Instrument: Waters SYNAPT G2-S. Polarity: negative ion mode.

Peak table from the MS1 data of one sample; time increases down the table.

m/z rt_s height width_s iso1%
758.744 747 1.5e2 31 -
104.954 751 4.7e2 59 -
470.892 751 3.9e2 72 -
209.079 751 3.9e2 56 -
846.731 751 3.2e2 68 -
656.879 751 2.8e2 100 -
340.864 751 2.2e2 79 -
321.172 755 6.3e2 40 -
542.830 755 5.1e2 28 -
612.811 755 3.3e2 123 -
560.795 755 3.1e2 53 -
134.061 755 2.5e2 56 -
730.724 755 1.8e2 36 -
298.888 755 1.2e2 36 -
213.015 759 6.9e2 61 -
710.748 759 5.3e2 31 -
254.905 759 4.2e2 84 -
544.824 759 3.3e2 92 -
213.038 759 3.1e2 16 -
584.790 759 2.6e2 43 -
197.963 759 2.4e2 41 -
830.758 759 2.2e2 33 -
824.749 759 2.2e2 40 -
154.947 759 2.1e2 72 -
172.941 759 2.0e2 59 -
770.701 759 1.8e2 23 -
142.996 764 3.3e2 84 -
409.310 764 2.9e2 59 -
848.766 764 2.3e2 20 67
190.929 764 2.0e2 25 -
353.196 764 1.4e2 43 -
822.720 767 2.5e2 40 -
256.903 767 2.4e2 44 -
342.874 767 2.2e2 20 -
714.749 767 2.0e2 31 -
808.739 767 2.0e2 36 -
151.012 767 1.9e2 31 -
489.271 767 1.3e2 43 -
187.097 770 3.5e2 64 -
326.903 770 2.3e2 36 -
197.993 770 2.1e2 40 -
802.766 770 1.7e2 48 -
793.746 770 1.2e2 31 -
338.866 775 3.9e2 112 -
490.814 775 3.8e2 69 -
358.844 775 1.7e2 28 -
772.714 775 1.3e2 31 -
432.861 779 4.5e2 16 -
668.769 779 3.5e2 53 -
185.006 779 2.2e2 48 -
165.979 783 3.3e2 48 -
196.025 783 2.9e2 41 -
279.163 787 6.1e2 32 -
417.886 787 3.2e2 33 -
121.030 787 3.1e2 36 -
326.185 787 2.6e2 48 -
180.923 787 2.0e2 81 -
293.178 792 1.4e3 120 -
183.011 792 9.4e2 33 -
129.976 792 8.0e2 60 -
531.102 792 3.3e2 33 -
574.773 792 3.1e2 76 -
224.999 792 3.0e2 25 -
401.925 792 2.5e2 36 -
599.091 792 2.1e2 28 -
804.737 795 1.6e3 17 29
736.749 795 1.2e3 32 -
542.826 795 1.1e3 17 -
584.801 795 1.0e3 24 -
280.906 795 9.6e2 64 -
820.713 795 9.4e2 17 -
470.897 795 8.7e2 25 -
516.816 795 8.6e2 17 -
196.946 795 8.4e2 33 -
418.880 795 5.9e2 20 -
848.720 795 5.8e2 40 -
815.772 795 5.0e2 33 -
642.760 795 4.1e2 124 -
738.751 795 4.1e2 17 -
392.876 795 3.5e2 48 -
780.776 795 3.5e2 17 -
818.742 795 3.2e2 56 -
781.779 795 3.0e2 20 -
333.938 795 2.8e2 28 -
764.775 795 2.8e2 23 -
515.131 795 2.7e2 28 -
778.737 798 1.1e3 12 -
432.854 798 1.1e3 36 -
486.868 798 1.0e3 17 -
806.785 798 9.7e2 12 -
321.209 798 9.2e2 20 -
764.756 798 7.4e2 12 -
696.768 798 7.1e2 25 -
474.840 798 6.6e2 120 -
605.871 798 5.9e2 12 -
626.787 798 5.6e2 112 -
628.786 798 5.4e2 17 -
710.747 798 5.4e2 17 -
558.801 798 4.6e2 25 -
780.732 798 4.2e2 89 -
324.890 798 4.2e2 53 -
801.773 798 4.0e2 20 -
406.852 798 3.1e2 64 -
763.766 798 2.9e2 33 -
366.865 798 2.4e2 33 -
325.183 803 8.9e2 45 -
408.850 807 6.4e2 20 -
114.989 807 4.2e2 61 -
297.151 807 3.6e2 28 -
194.905 812 1.3e3 36 -
268.867 812 9.8e2 13 -
132.868 812 4.8e2 53 -
240.910 812 4.2e2 25 -
225.069 812 3.7e2 20 -
166.910 812 2.5e2 41 -
200.881 815 1.6e3 13 -
261.850 815 1.4e3 12 -
173.871 815 1.3e3 12 -
245.066 815 1.1e3 20 -
149.994 815 8.2e2 32 -
265.827 815 7.3e2 12 -
187.881 815 1.9e2 23 -
246.074 820 1.3e3 20 -
217.862 820 1.1e3 20 -
134.865 820 5.9e2 40 -
258.915 820 4.8e2 23 -
162.932 820 3.8e2 24 -
475.800 820 3.6e2 36 -
230.870 820 2.6e2 20 -
136.863 820 2.5e2 48 -
411.877 820 1.3e2 20 -
263.865 823 1.5e3 20 -
135.902 823 1.4e3 20 -
149.908 823 1.0e3 39 -
350.856 823 9.6e2 23 -
240.905 823 8.7e2 52 -
225.896 823 8.6e2 24 -
323.854 823 8.4e2 24 -
167.918 823 8.3e2 36 -
211.907 823 7.7e2 31 -
482.810 823 7.4e2 20 -
294.829 823 7.4e2 36 29
418.844 823 7.0e2 23 -
556.815 823 6.5e2 23 -
443.830 823 6.3e2 20 -
241.900 823 5.2e2 44 -
427.858 823 5.1e2 36 -
463.768 823 5.1e2 20 -
605.751 823 4.6e2 20 -
342.823 823 4.6e2 28 -
260.863 823 4.5e2 15 -
407.812 823 4.3e2 36 -
537.766 823 4.2e2 23 -
137.898 823 3.8e2 24 -
375.842 823 3.8e2 36 -
311.832 823 3.6e2 39 -
279.857 823 3.1e2 36 -
576.754 823 3.1e2 15 -
215.867 823 3.1e2 20 -
416.845 823 2.7e2 31 -
478.772 823 2.6e2 35 -
190.874 823 2.3e2 43 -
456.789 823 2.2e2 56 -
492.770 823 1.4e2 24 -
521.772 823 1.4e2 23 -
207.931 827 1.5e3 44 -
488.826 827 1.1e3 31 -
218.868 827 1.1e3 24 -
143.935 827 1.0e3 33 -
243.880 827 9.5e2 52 -
395.780 827 7.8e2 20 -
206.972 827 7.0e2 36 -
233.930 827 6.1e2 43 -
237.907 827 5.7e2 48 -
271.873 827 5.4e2 36 -
247.893 827 5.3e2 20 -
191.935 827 5.2e2 31 -
469.780 827 4.6e2 33 -
618.783 827 3.4e2 28 -
624.796 827 3.2e2 20 -
531.750 827 3.0e2 31 -
340.833 827 2.8e2 36 -
574.752 827 2.5e2 20 -
346.840 827 2.5e2 35 -
776.631 827 2.3e2 20 -
203.904 827 2.3e2 16 -
507.802 827 2.3e2 43 -
312.838 827 2.2e2 28 -
659.709 827 2.1e2 28 -
384.824 827 2.1e2 28 -
453.816 827 1.9e2 20 -
348.857 827 1.4e2 23 -
365.884 831 1.0e3 33 -
492.803 831 9.4e2 31 -
161.925 831 6.8e2 28 -
354.833 831 6.7e2 23 -
278.852 831 6.2e2 20 -
117.936 831 5.7e2 31 -
391.840 831 4.8e2 20 -
359.869 831 4.1e2 51 -
339.827 831 3.4e2 35 -
495.737 831 2.9e2 48 -
543.788 831 2.7e2 31 -
496.780 831 2.3e2 39 -
410.783 831 2.0e2 28 -
292.834 831 1.8e2 36 -
573.789 831 1.6e2 28 -
318.881 831 1.6e2 24 -
425.811 831 1.3e2 56 -
291.882 835 6.9e2 31 -
163.941 835 6.3e2 39 -
297.899 835 5.0e2 59 -
439.886 835 4.8e2 31 -
153.921 835 2.6e2 51 -
660.713 835 2.2e2 39 -
440.788 835 2.1e2 23 -
560.790 835 1.9e2 23 -
490.804 835 1.7e2 36 -
379.820 835 1.6e2 35 -
193.918 840 4.1e2 31 -
273.862 840 3.0e2 51 -
595.698 840 2.5e2 39 -
495.843 840 2.1e2 48 -
303.912 843 3.5e2 31 -
231.933 843 2.7e2 28 -
346.800 843 2.4e2 35 -
508.775 843 2.1e2 28 -
357.868 843 2.0e2 28 -
197.900 843 1.8e2 36 -
369.860 843 1.7e2 60 -
335.889 848 2.6e2 51 -
285.908 848 2.5e2 59 -
385.871 848 2.0e2 43 -
531.758 848 1.6e2 20 -
372.902 848 1.5e2 20 -
507.874 851 2.3e2 52 -
156.894 851 1.5e2 20 -
575.761 851 1.0e2 28 -
196.919 854 2.6e2 39 -
152.896 863 1.1e2 28 -
310.931 867 4.5e2 36 -
245.858 871 3.2e2 47 -
158.892 871 1.9e2 24 -
131.897 871 9.7e1 35 -
